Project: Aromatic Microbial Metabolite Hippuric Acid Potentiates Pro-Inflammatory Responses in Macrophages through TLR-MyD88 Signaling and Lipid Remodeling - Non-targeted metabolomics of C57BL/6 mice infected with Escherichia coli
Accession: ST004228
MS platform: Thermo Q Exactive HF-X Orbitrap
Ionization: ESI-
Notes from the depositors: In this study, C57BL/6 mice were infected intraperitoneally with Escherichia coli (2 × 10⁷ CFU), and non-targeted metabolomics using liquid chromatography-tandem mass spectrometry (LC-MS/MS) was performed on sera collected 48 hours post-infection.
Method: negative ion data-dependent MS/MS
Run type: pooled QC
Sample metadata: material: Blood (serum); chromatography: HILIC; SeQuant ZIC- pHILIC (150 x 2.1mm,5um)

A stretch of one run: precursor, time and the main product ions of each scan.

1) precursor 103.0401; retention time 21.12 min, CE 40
strong (>30%): 65.1739 85.4338 85.6914 91.6032

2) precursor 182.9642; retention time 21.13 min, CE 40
strong (>30%): 68.9956 90.9235 109.0170 112.9856 123.0087 137.0120 153.0070
medium (5-30%): 57.0347 106.9187 137.0362

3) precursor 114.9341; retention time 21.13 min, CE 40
strong (>30%): 114.9342
medium (5-30%): 97.9313
weak (<5%): 78.6797

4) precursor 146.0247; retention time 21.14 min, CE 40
strong (>30%): 146.0247
medium (5-30%): 66.3491 69.3628 75.4129 92.8830

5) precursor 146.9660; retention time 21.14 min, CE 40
strong (>30%): 61.9883
medium (5-30%): 67.6051 72.4158 81.3097 131.3478

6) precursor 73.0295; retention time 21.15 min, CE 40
strong (>30%): 73.0295
weak (<5%): 51.0026 71.0138

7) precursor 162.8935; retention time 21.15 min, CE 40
strong (>30%): 162.8936
medium (5-30%): 116.9209 133.0662 145.8909
weak (<5%): 56.9955 61.9882 89.0431 118.9926 122.9674 147.0818

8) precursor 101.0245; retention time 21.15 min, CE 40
strong (>30%): 59.2703 65.2661 66.0110 69.3413

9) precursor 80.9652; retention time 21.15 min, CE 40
strong (>30%): 80.9652
medium (5-30%): 78.9591
weak (<5%): 54.0284

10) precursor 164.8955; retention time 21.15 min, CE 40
strong (>30%): 149.0095 164.8957
medium (5-30%): 74.9908 121.0295
weak (<5%): 91.0222 93.0012 115.9264 136.0521 147.8924 150.0324

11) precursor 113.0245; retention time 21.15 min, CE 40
strong (>30%): 68.9958
weak (<5%): 59.8114 66.2873 100.6186

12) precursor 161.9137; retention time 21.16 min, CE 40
strong (>30%): 115.9207
medium (5-30%): 161.9138
weak (<5%): 61.9882 99.9259

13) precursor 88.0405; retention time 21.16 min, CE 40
strong (>30%): 50.5428 55.0187 56.7377 59.4224 61.5381 66.3882 72.6191 74.4414 88.0408

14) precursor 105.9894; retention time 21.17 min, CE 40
strong (>30%): 59.9964 78.9592
medium (5-30%): 53.0953 61.6089 105.9896

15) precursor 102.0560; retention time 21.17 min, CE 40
strong (>30%): 61.9883 79.9775 102.0566

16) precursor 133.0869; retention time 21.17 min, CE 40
strong (>30%): 52.9053 56.8493 81.2199 104.9096

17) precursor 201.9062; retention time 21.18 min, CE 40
strong (>30%): 116.9286
weak (<5%): 99.9260 155.8866 176.7873 177.9821

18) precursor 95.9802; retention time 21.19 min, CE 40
strong (>30%): 77.9697 95.9803
weak (<5%): 50.5222 65.2211 71.5334 75.2963

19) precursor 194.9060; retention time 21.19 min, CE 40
strong (>30%): 135.0087 177.8955 181.0018
medium (5-30%): 107.0139 117.9287 125.0243 153.0197 160.8930 178.9035
weak (<5%): 116.9286

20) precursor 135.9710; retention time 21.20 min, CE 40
strong (>30%): 109.9424 135.9713
medium (5-30%): 120.8458

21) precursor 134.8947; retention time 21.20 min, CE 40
strong (>30%): 134.8948
medium (5-30%): 93.0345 99.9257
weak (<5%): 58.0902 76.8828

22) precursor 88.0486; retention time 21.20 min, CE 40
strong (>30%): 64.1824 88.0484

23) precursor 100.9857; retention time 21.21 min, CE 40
strong (>30%): 56.9958 73.4219 84.2328 85.2083 85.8589

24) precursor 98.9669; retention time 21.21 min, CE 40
strong (>30%): 56.2290 65.0078 81.4981

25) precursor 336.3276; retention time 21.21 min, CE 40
strong (>30%): 336.3275
medium (5-30%): 62.9959 100.9341 106.0451 115.9213 121.9459 274.8814

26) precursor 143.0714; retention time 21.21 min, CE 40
strong (>30%): 70.1700 74.0700 92.6195 127.8206

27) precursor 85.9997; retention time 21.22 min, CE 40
strong (>30%): 85.9997
medium (5-30%): 54.0541 54.3896 58.7295 63.1099 75.6965

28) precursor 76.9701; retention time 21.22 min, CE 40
strong (>30%): 76.9701
weak (<5%): 59.9672 59.9851 61.9641

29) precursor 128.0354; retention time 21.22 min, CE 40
strong (>30%): 58.4864 60.1892 73.3456 74.7023 75.6759 110.8645 128.0358

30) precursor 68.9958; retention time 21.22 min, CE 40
strong (>30%): 68.9958
medium (5-30%): 55.1104 60.4926 64.5248

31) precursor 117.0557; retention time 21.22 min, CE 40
strong (>30%): 99.9259

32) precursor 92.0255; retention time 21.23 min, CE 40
strong (>30%): 75.9903
medium (5-30%): 59.9671 60.9671 74.9909 75.9944
weak (<5%): 72.0205

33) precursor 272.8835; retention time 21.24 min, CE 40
strong (>30%): 116.9287
medium (5-30%): 61.9883 272.8833
weak (<5%): 95.0322 99.9258 229.2794 236.8624 254.8726

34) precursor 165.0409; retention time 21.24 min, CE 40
strong (>30%): 149.0096
medium (5-30%): 74.9907 91.0219 121.0296 165.0415
weak (<5%): 58.9089 93.0010 136.0534 147.8928 150.0319

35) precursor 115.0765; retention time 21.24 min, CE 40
strong (>30%): 99.9259
weak (<5%): 57.3400 69.0325 77.5178 86.4069 87.8107 112.2620

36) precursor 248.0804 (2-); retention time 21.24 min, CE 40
strong (>30%): 184.0018 248.0804
medium (5-30%): 61.9883 79.9574 176.9952 184.5052
weak (<5%): 51.9983 415.0472 442.8273 450.4917

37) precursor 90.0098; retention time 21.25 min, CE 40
strong (>30%): 90.0098

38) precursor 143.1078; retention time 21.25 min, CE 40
strong (>30%): 50.6926 55.2768 74.3940 81.9176 99.9257

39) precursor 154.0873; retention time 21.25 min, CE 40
strong (>30%): 85.0043 127.0261 154.0875
medium (5-30%): 61.9884 66.0098 107.9264

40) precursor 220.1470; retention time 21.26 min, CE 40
strong (>30%): 220.1474
medium (5-30%): 148.0530 205.1235
weak (<5%): 55.0365 55.0390 55.0444 55.0469

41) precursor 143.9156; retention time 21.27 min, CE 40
strong (>30%): 55.3413 63.0990 99.9257 111.2387 117.4158 117.4261
medium (5-30%): 50.5481

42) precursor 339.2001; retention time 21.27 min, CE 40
strong (>30%): 183.0117 339.2001
medium (5-30%): 61.9882 182.2333 199.8509 280.3526 321.7918

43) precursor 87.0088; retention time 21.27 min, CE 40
strong (>30%): 58.0835 64.6612

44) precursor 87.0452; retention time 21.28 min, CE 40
strong (>30%): 87.0451
weak (<5%): 51.3972 52.7326 55.9754 63.2352 64.6989 78.9591

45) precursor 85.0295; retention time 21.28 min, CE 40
strong (>30%): 85.0295
medium (5-30%): 78.8839

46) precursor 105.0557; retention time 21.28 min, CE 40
strong (>30%): 57.3883 59.6539 63.1478 66.6808

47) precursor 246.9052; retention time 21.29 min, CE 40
strong (>30%): 246.9056
weak (<5%): 114.0622 144.0996 213.0560

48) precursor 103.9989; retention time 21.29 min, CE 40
strong (>30%): 51.8946 53.9413 56.0024 57.0290 80.9180 81.9994 95.9692 96.9372 97.9593 100.9017

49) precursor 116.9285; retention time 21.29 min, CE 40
strong (>30%): 100.9259
weak (<5%): 62.5189 78.3494 87.8451 110.3461

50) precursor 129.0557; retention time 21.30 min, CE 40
strong (>30%): 71.6301 78.9222 88.9642 102.6764 106.4344 120.3612

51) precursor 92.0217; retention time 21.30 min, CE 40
strong (>30%): 75.9902
medium (5-30%): 60.9665 74.9908 75.9943 92.0212

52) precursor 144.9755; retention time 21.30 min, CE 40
strong (>30%): 57.5268 107.0707 110.1514 114.5855 124.4773

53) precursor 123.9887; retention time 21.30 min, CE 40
strong (>30%): 65.5397 66.9787

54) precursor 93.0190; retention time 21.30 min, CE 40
strong (>30%): 65.0397 73.0115 74.9908 76.9877

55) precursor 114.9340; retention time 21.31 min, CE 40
strong (>30%): 97.9315 114.9342
medium (5-30%): 71.0498

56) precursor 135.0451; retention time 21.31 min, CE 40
strong (>30%): 107.0503 135.0450

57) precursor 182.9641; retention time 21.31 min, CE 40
strong (>30%): 68.9956 95.0136 112.9854 123.0087 153.0068
medium (5-30%): 54.0472 90.9235 109.0173 112.9606

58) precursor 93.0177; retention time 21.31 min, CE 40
strong (>30%): 65.0396 74.9908 76.9876
medium (5-30%): 73.0116

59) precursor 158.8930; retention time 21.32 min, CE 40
strong (>30%): 158.8932
medium (5-30%): 115.0763 141.8903
weak (<5%): 97.0654 113.0976

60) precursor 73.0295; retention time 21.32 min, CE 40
strong (>30%): 73.0295
weak (<5%): 71.0141

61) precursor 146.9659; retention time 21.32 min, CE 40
strong (>30%): 61.9883
medium (5-30%): 55.1651 55.8385 60.6375 64.1163 98.1624

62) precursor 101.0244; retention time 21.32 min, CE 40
strong (>30%): 54.1259 57.2192 70.9079

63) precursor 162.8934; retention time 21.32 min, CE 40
strong (>30%): 162.8936
medium (5-30%): 116.9209 133.0657 145.8906
weak (<5%): 56.9955 61.9882 89.0431 118.9935 122.9674 147.0808

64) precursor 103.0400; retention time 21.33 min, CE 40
strong (>30%): 80.2563 93.5170

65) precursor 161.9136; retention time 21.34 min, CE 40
strong (>30%): 115.9207
medium (5-30%): 161.9137
weak (<5%): 61.9884 99.9258 144.8914

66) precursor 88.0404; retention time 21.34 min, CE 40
strong (>30%): 81.1186 82.7952 88.0404

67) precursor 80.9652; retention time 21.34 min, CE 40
strong (>30%): 80.9652
medium (5-30%): 78.9590
weak (<5%): 53.5014 72.2641 73.3318 73.6758

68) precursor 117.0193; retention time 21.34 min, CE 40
strong (>30%): 99.9258
weak (<5%): 58.0058

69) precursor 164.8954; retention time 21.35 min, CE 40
strong (>30%): 149.0096 164.8956
medium (5-30%): 74.9907 121.0294 147.8925
weak (<5%): 91.0220 93.0012 93.0348 136.0530 150.0686

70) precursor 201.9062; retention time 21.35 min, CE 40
strong (>30%): 116.9285
weak (<5%): 61.9883 99.9257 171.1307

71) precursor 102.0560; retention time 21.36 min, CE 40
strong (>30%): 51.9840 61.9883 66.0509 73.0296

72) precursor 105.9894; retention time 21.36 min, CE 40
strong (>30%): 59.9963 78.9588
medium (5-30%): 62.5923 63.4344

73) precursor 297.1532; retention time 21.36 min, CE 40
strong (>30%): 183.0123 297.1533
medium (5-30%): 149.0093 197.0296 264.9842 278.8188
weak (<5%): 79.9869 277.1607

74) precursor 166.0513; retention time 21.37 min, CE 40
strong (>30%): 79.9573 166.0542
weak (<5%): 68.9958 80.9651 121.0295 122.0323 136.0532 150.0097

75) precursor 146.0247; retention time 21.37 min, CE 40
strong (>30%): 146.0247
medium (5-30%): 97.0458

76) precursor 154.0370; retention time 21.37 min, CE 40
strong (>30%): 61.9882 85.0045 127.0259
medium (5-30%): 66.0097 73.9017 75.9007 77.0646 88.0003 107.9270 154.0382

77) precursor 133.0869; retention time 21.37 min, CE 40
strong (>30%): 99.8967 109.9142

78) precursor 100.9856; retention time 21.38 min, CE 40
strong (>30%): 52.0698 56.3089 56.9956 57.3939 70.3697 71.2740 71.5819 92.3454

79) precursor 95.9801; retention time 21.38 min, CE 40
strong (>30%): 77.9696
medium (5-30%): 95.9802
weak (<5%): 58.4652 62.6445 66.8440 79.1439

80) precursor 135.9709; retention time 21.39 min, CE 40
strong (>30%): 109.9417 135.9702
medium (5-30%): 109.9344

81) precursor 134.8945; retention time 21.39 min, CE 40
strong (>30%): 134.8945
medium (5-30%): 85.0110 93.0342 107.0500

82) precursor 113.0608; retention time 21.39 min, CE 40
strong (>30%): 68.9957
weak (<5%): 65.1782 73.4264 81.9605 98.3789

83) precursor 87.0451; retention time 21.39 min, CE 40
strong (>30%): 53.4313 61.0882 66.4380 67.5933 77.2536

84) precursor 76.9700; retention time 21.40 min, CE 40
strong (>30%): 76.9700
weak (<5%): 59.9672 59.9850 61.9641 67.9627

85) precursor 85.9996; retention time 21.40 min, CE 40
strong (>30%): 85.9996
medium (5-30%): 54.6565 63.1740
weak (<5%): 65.1889

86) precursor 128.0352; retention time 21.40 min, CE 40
strong (>30%): 128.0354
medium (5-30%): 59.5047 77.7690 82.6510 86.2383 109.8627

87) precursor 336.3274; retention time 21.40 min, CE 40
strong (>30%): 336.3274
medium (5-30%): 236.7419 274.8791 318.8893

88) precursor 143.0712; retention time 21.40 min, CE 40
strong (>30%): 55.6961 55.7623 82.8493 82.8552 116.0601 124.6462 131.3233 131.3819

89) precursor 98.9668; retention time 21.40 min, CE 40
strong (>30%): 50.1976 52.6004 57.0342

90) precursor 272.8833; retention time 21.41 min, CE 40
strong (>30%): 116.9285 272.8833
medium (5-30%): 61.9882
weak (<5%): 99.9264 123.8417 229.2811 236.8627 254.8741

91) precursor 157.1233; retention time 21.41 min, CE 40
strong (>30%): 50.9323

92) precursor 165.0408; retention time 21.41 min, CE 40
strong (>30%): 149.0095
medium (5-30%): 74.9906 121.0294 165.0411
weak (<5%): 91.0220 93.0016 93.0347 136.0526 147.8931 150.0323

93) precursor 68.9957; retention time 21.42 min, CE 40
strong (>30%): 68.9957
medium (5-30%): 53.8774

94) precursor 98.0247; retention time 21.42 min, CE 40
strong (>30%): 98.0246
medium (5-30%): 81.5773

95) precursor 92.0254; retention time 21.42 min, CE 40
strong (>30%): 75.9902
medium (5-30%): 53.9972 59.9671 74.9906 75.9942 82.0154
weak (<5%): 70.0982

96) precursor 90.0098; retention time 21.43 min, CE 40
strong (>30%): 90.0097
weak (<5%): 61.9025 66.4961 79.8143

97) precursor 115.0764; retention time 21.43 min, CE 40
strong (>30%): 99.9259
medium (5-30%): 76.5796 85.3757 105.4385

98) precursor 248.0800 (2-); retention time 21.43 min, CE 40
strong (>30%): 184.0020 248.0805
medium (5-30%): 61.9882 79.9575 184.5051
weak (<5%): 76.4003 78.2107 101.3036 176.9946 191.0094

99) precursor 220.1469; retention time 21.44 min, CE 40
strong (>30%): 220.1469
medium (5-30%): 148.0531 205.1234
weak (<5%): 55.0361 55.0387 55.0441 55.0468 147.0450 205.1457

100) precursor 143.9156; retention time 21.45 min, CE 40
strong (>30%): 53.0082 99.9257 113.6522

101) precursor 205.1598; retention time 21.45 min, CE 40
strong (>30%): 205.1600
weak (<5%): 56.9955 62.0470 108.0341 125.9289 133.0662 166.0548 196.8941

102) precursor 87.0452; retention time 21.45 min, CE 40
strong (>30%): 87.0452
medium (5-30%): 78.9593
weak (<5%): 57.4845 79.3104 82.3836

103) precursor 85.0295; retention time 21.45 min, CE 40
strong (>30%): 85.0294
medium (5-30%): 63.9187 71.9877

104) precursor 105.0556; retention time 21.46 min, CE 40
strong (>30%): 52.5452 59.0137

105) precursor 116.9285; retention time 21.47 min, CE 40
strong (>30%): 100.9259
weak (<5%): 53.4611 66.8376 76.4006

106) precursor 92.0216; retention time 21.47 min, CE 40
strong (>30%): 75.9902
medium (5-30%): 60.9666 74.9907 75.9943 92.0211

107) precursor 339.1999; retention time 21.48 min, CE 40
strong (>30%): 183.0120 339.2005
medium (5-30%): 61.9881
weak (<5%): 56.0685 60.0689

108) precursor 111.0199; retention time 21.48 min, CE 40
strong (>30%): 65.9984 87.9379 111.0199

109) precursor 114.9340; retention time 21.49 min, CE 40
strong (>30%): 97.9314 114.9341
medium (5-30%): 71.0504

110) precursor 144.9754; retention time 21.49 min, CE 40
strong (>30%): 63.1586 72.7289 82.8836 85.7547 86.2678 129.1503

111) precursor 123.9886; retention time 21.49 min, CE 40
strong (>30%): 58.3633 72.0500 82.2818 119.8528

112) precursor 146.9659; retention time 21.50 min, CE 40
strong (>30%): 61.9882
medium (5-30%): 61.4145 63.8317 63.9247 106.6391 125.5970

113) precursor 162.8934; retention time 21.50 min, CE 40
strong (>30%): 162.8935
medium (5-30%): 116.9208 133.0660 145.8905
weak (<5%): 56.9954 61.9881 122.9673 135.0824 147.0305 147.0811

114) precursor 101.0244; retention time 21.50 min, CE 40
strong (>30%): 65.0885 67.9075 76.5472 81.3664 93.5434

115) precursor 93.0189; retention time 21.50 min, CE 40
strong (>30%): 65.0396 74.9907 76.9876
medium (5-30%): 73.0115

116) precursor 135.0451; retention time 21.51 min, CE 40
strong (>30%): 88.0101 107.0502 135.0459

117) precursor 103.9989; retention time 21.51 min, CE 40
strong (>30%): 55.6432 67.4442 68.7299 72.1038

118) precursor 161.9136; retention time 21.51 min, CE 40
strong (>30%): 115.9207
medium (5-30%): 161.9137
weak (<5%): 61.9881 99.9258 144.8909
